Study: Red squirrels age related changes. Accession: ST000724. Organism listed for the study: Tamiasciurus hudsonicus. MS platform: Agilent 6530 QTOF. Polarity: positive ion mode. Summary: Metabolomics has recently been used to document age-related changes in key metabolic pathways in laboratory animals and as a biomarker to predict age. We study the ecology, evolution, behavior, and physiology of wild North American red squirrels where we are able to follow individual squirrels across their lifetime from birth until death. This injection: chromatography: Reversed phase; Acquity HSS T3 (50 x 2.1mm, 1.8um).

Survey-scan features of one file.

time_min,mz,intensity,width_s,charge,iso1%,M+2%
6.53,186.053,3.6e3,5,-,-,-
6.54,232.148,6.2e3,4,3,38,-
6.54,146.062,5.9e3,5,1,13,-
6.54,508.289,3.4e3,5,1,40,-
6.55,597.335,3.5e3,5,1,38,-
6.58,388.220,3.3e3,4,2,43,-
6.65,529.094,1.5e4,4,1,27,14
6.65,292.016,3.0e3,5,-,-,-
6.67,619.289,2.0e4,4,3,95,-
6.67,668.373,1.9e4,4,1,37,10
6.67,353.665,4.7e3,5,2,48,-
6.67,236.113,3.5e3,5,-,-,-
6.68,690.354,1.7e4,3,1,31,9
6.68,345.682,4.0e3,4,2,35,-
6.69,757.399,8.3e3,5,1,43,14
6.72,211.132,7.0e3,5,1,13,-
6.72,340.199,5.5e3,4,3,58,-
6.72,153.128,5.4e3,4,1,20,-
6.72,167.014,3.4e3,116,-,-,-
6.73,742.353,5.9e3,4,1,44,-
6.73,409.243,4.1e3,3,3,73,-
6.74,369.132,1.1e4,5,1,20,-
6.74,364.176,8.6e3,5,1,23,-
6.74,329.140,6.6e3,5,1,24,-
6.75,171.100,4.3e3,5,-,-,-
6.75,285.150,3.1e3,5,1,27,-
6.75,283.134,3.0e3,6,1,29,-
6.79,139.112,1.1e4,4,1,13,-
6.82,243.134,3.8e3,6,-,-,-
6.87,322.691,3.0e3,4,-,-,-
6.89,366.207,2.3e4,4,2,38,-
6.90,183.064,5.8e3,5,-,-,-
6.90,796.368,4.9e3,4,2,81,-
6.97,396.894,9.6e3,5,3,85,-
6.98,255.129,6.2e3,4,1,22,-
7.00,362.212,8.1e3,4,2,39,-
7.02,500.594,6.5e3,4,3,73,-
7.02,375.697,4.2e3,3,2,40,-
7.02,375.948,3.4e3,4,-,-,-
7.04,298.168,4.1e3,4,2,35,-
7.04,448.233,3.1e3,4,3,67,-
7.07,363.164,7.3e3,5,1,18,-
7.11,385.246,1.1e4,5,1,25,-
7.13,528.794,1.1e4,4,2,63,-
7.16,349.184,2.2e4,4,1,18,-
7.16,327.202,7.1e3,4,1,15,-
7.17,260.186,1.6e4,5,1,14,3
7.17,344.228,7.1e3,4,1,19,-
7.19,297.139,5.0e3,5,-,-,-
7.22,698.851,3.8e3,5,2,87,-
7.30,500.594,1.4e4,4,3,80,-
7.30,375.698,1.1e4,4,2,41,-
7.30,375.948,1.1e4,4,-,-,-
7.38,584.809,2.1e4,5,2,70,-
7.38,629.629,7.5e3,5,3,94,-
7.39,397.535,4.6e3,5,3,70,-
7.44,215.125,6.9e3,5,1,17,-
7.47,355.860,9.2e3,6,3,63,-
7.47,751.371,5.0e3,5,2,73,-
7.53,283.010,6.1e3,5,1,17,99
7.55,587.262,1.4e4,4,2,62,-
7.55,598.254,4.8e3,4,2,64,-
7.56,375.518,1.4e4,5,3,54,-
7.56,329.139,1.2e4,4,1,23,-
7.56,283.008,5.9e3,4,1,18,102
7.56,562.771,3.6e3,4,2,63,-
7.57,283.134,2.0e4,5,1,17,-
7.57,228.064,1.4e4,6,1,18,5
7.57,311.129,6.3e3,5,1,22,-
7.57,182.566,3.6e3,5,-,-,-
7.57,206.082,2.2e4,6,1,15,-
7.57,446.262,5.9e3,5,-,-,-
7.58,447.251,7.8e3,33,3,74,-
7.58,215.126,3.2e3,7,-,-,-
7.62,408.579,3.3e3,4,3,62,-
7.67,538.786,1.5e4,4,2,57,-
7.67,353.523,8.2e3,5,3,65,-
7.67,329.669,3.9e3,5,2,43,-
7.71,453.925,4.6e3,4,3,73,-
7.71,409.533,3.2e3,6,3,73,-
7.76,167.104,1.1e4,5,1,9,-
7.76,127.112,5.4e3,5,-,-,-
7.76,126.977,3.5e3,7,-,-,-
7.76,264.195,3.2e3,5,-,-,-
7.81,147.058,1.8e4,5,1,12,-
7.81,146.061,4.8e3,5,-,-,-
7.82,211.144,1.3e4,5,1,13,-
7.89,244.138,1.4e4,5,2,36,-
7.89,334.691,1.0e4,5,2,35,-
7.89,501.580,4.8e3,5,3,70,-
7.93,385.711,3.3e3,4,-,-,-
7.94,513.610,1.2e4,4,3,80,-
7.94,419.955,1.0e4,5,2,27,-
7.94,559.271,5.5e3,4,3,73,-
7.95,419.705,1.1e4,5,2,50,-
7.96,385.460,3.3e3,5,2,57,-
7.97,407.189,8.1e3,5,1,17,6
8.03,450.744,9.9e3,5,2,48,-
8.03,589.688,5.1e3,5,1,24,-
8.03,737.107,3.5e3,6,2,65,-
